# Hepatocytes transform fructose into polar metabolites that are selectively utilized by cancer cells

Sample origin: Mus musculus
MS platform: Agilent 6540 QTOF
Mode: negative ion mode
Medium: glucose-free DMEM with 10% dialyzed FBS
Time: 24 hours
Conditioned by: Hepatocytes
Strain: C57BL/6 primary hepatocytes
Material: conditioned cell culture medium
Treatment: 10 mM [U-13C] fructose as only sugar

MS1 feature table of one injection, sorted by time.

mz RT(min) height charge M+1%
128.001 7.49 6.3e2 - -
256.240 7.51 1.5e3 - -
178.842 7.51 1.4e3 - -
325.187 7.51 7.6e2 - -
105.940 7.51 6.8e2 - -
104.003 7.51 6.5e2 - -
438.963 7.54 8.1e2 - -
239.144 7.54 6.3e2 - -
294.183 7.56 9.7e2 - -
166.962 7.56 8.6e2 - -
437.805 7.56 7.9e2 - -
175.062 7.56 7.1e2 - -
196.939 7.56 5.9e2 - -
494.975 7.58 1.0e3 - -
169.096 7.58 8.7e2 - -
220.890 7.59 1.3e3 - -
317.133 7.59 7.2e2 - -
435.810 7.59 7.0e2 - -
338.972 7.59 6.0e2 - -
138.944 7.61 8.9e2 - -
260.907 7.61 8.8e2 - -
426.839 7.61 7.4e2 - -
488.966 7.61 6.7e2 - -
280.991 7.63 1.2e3 - -
135.034 7.63 7.3e2 - -
182.987 7.64 1.8e3 - -
377.154 7.64 9.3e2 - -
191.014 7.64 7.3e2 - -
211.078 7.64 7.1e2 - -
230.990 7.66 1.3e3 - -
375.148 7.66 1.3e3 - -
106.006 7.66 9.2e2 - -
314.123 7.66 8.2e2 - -
239.139 7.66 7.0e2 - -
165.037 7.68 9.6e2 - -
266.015 7.68 8.1e2 - -
180.991 7.68 6.6e2 - -
281.252 7.68 6.0e2 - -
204.913 7.68 5.7e2 - -
158.991 7.69 6.8e2 - -
328.910 7.69 6.1e2 - -
225.064 7.71 2.0e3 - -
544.970 7.71 9.0e2 - -
117.080 7.71 7.8e2 - -
57.034 7.71 7.5e2 - -
227.206 7.71 6.4e2 - -
186.091 7.73 1.7e3 - -
240.993 7.73 1.0e3 - -
438.971 7.73 7.9e2 - -
373.156 7.73 7.8e2 - -
135.037 7.73 7.4e2 - -
149.006 7.73 7.2e2 - -
183.068 7.73 6.9e2 - -
294.079 7.73 6.7e2 - -
162.082 7.73 5.7e2 - -
250.090 7.74 1.8e3 - -
383.178 7.74 1.5e3 - -
217.050 7.74 8.6e2 - -
102.058 7.74 8.4e2 - -
374.142 7.74 7.7e2 - -
589.113 7.74 7.4e2 - -
376.144 7.74 7.0e2 - -
204.918 7.74 6.9e2 - -
223.800 7.74 5.9e2 - -
166.966 7.76 1.0e3 - -
196.935 7.76 8.3e2 - -
307.096 7.76 7.8e2 - -
325.181 7.76 6.5e2 - -
212.840 7.78 9.6e2 - -
236.864 7.78 7.8e2 - -
164.042 7.79 2.0e3 - -
182.073 7.79 9.6e2 - -
352.135 7.79 7.9e2 - -
272.987 7.79 6.4e2 - -
171.069 7.79 5.9e2 - -
250.086 7.81 1.3e3 - -
290.999 7.81 6.0e2 - -
165.043 7.83 1.5e3 - -
166.962 7.83 1.3e3 - -
364.134 7.83 9.8e2 - -
169.055 7.83 9.3e2 - -
218.045 7.83 8.7e2 - -
239.144 7.83 7.1e2 - -
127.901 7.83 5.8e2 - -
140.987 7.84 1.1e3 - -
461.900 7.84 6.3e2 - -
284.273 7.86 1.2e3 - -
259.080 7.86 6.4e2 - -
182.990 7.88 1.6e3 - -
176.846 7.88 9.6e2 - -
95.062 7.88 7.8e2 - -
178.844 7.89 1.4e3 - -
95.982 7.91 1.7e3 - -
214.836 7.91 1.2e3 - -
147.031 7.91 1.0e3 - -
325.187 7.91 7.3e2 - -
117.961 7.93 1.4e3 - -
338.974 7.94 7.2e2 - -
438.973 7.96 9.6e2 - -
212.914 7.98 1.1e3 - -
284.270 7.98 9.6e2 - -
338.913 7.98 8.5e2 - -
150.100 7.98 7.5e2 - -
107.938 7.98 5.7e2 - -
320.098 7.99 2.1e3 - -
280.988 7.99 9.1e2 - -
437.805 7.99 8.7e2 - -
350.872 7.99 7.5e2 - -
168.050 7.99 7.2e2 - -
340.992 7.99 6.9e2 - -
172.963 8.01 1.8e3 - -
140.991 8.01 8.9e2 - -
196.941 8.01 7.3e2 - -
191.010 8.03 8.3e2 - -
240.998 8.03 7.4e2 - -
438.969 8.03 7.3e2 - -
444.977 8.04 1.6e3 - -
340.909 8.04 6.4e2 - -
284.273 8.06 8.9e2 - -
466.111 8.06 6.3e2 - -
72.970 8.08 1.3e3 - -
644.969 8.08 6.5e2 - -
325.089 8.09 1.4e3 - -
286.085 8.09 1.2e3 - -
127.999 8.09 6.2e2 - -
323.088 8.09 5.9e2 - -
395.991 8.11 6.8e2 - -
437.809 8.11 6.7e2 - -
477.260 8.11 6.3e2 - -
180.844 8.13 8.7e2 - -
388.974 8.13 7.9e2 - -
352.169 8.13 7.5e2 - -
594.966 8.13 6.0e2 - -
348.162 8.13 5.8e2 - -
121.041 8.14 1.5e3 - -
169.099 8.14 9.4e2 - -
380.161 8.14 7.7e2 - -
290.994 8.14 6.7e2 - -
478.259 8.14 6.4e2 - -
479.261 8.16 1.8e3 1 29
361.130 8.16 1.2e3 - -
107.037 8.16 1.1e3 - -
476.255 8.16 1.1e3 - -
151.991 8.16 1.0e3 - -
135.040 8.16 9.7e2 - -
139.003 8.16 8.5e2 - -
277.051 8.16 8.5e2 - -
95.063 8.16 7.7e2 - -
392.981 8.16 7.5e2 - -
207.057 8.16 7.1e2 - -
420.201 8.16 5.7e2 - -
289.055 8.18 2.0e3 - -
364.141 8.18 1.8e3 - -
165.054 8.18 1.7e3 - -
185.191 8.18 1.4e3 - -
144.036 8.18 9.8e2 - -
143.106 8.18 7.9e2 - -
463.102 8.18 7.7e2 - -
390.143 8.18 7.1e2 - -
153.062 8.18 5.9e2 - -
130.016 8.18 5.9e2 - -
291.060 8.18 5.7e2 - -
363.138 8.19 1.9e3 - -
479.267 8.19 1.7e3 - -
333.003 8.19 1.7e3 - -
194.048 8.19 1.6e3 - -
562.228 8.19 1.6e3 1 42
549.185 8.19 1.5e3 - -
73.020 8.19 1.3e3 - -
317.029 8.19 1.3e3 - -
469.119 8.19 1.3e3 - -
262.006 8.19 9.8e2 - -
182.179 8.19 9.6e2 - -
381.162 8.19 8.9e2 - -
472.130 8.19 8.4e2 - -
438.976 8.19 8.0e2 - -
132.040 8.19 8.0e2 - -
110.050 8.19 7.7e2 - -
287.051 8.19 7.6e2 - -
565.235 8.19 7.4e2 - -
204.054 8.19 6.0e2 - -
281.075 8.21 1.8e3 - -
490.971 8.21 1.2e3 - -
151.053 8.21 1.0e3 - -
134.047 8.21 9.7e2 - -
117.959 8.21 7.6e2 - -
257.940 8.21 7.1e2 - -
546.178 8.21 6.9e2 - -
395.987 8.21 6.9e2 - -
161.956 8.21 6.3e2 - -
280.072 8.23 1.9e3 - -
326.035 8.23 1.4e3 - -
349.166 8.23 1.3e3 - -
148.053 8.23 1.1e3 - -
256.243 8.23 1.1e3 - -
187.091 8.23 1.1e3 - -
170.996 8.23 9.3e2 - -
139.007 8.23 8.4e2 - -
423.209 8.23 6.4e2 - -
107.935 8.23 6.2e2 - -
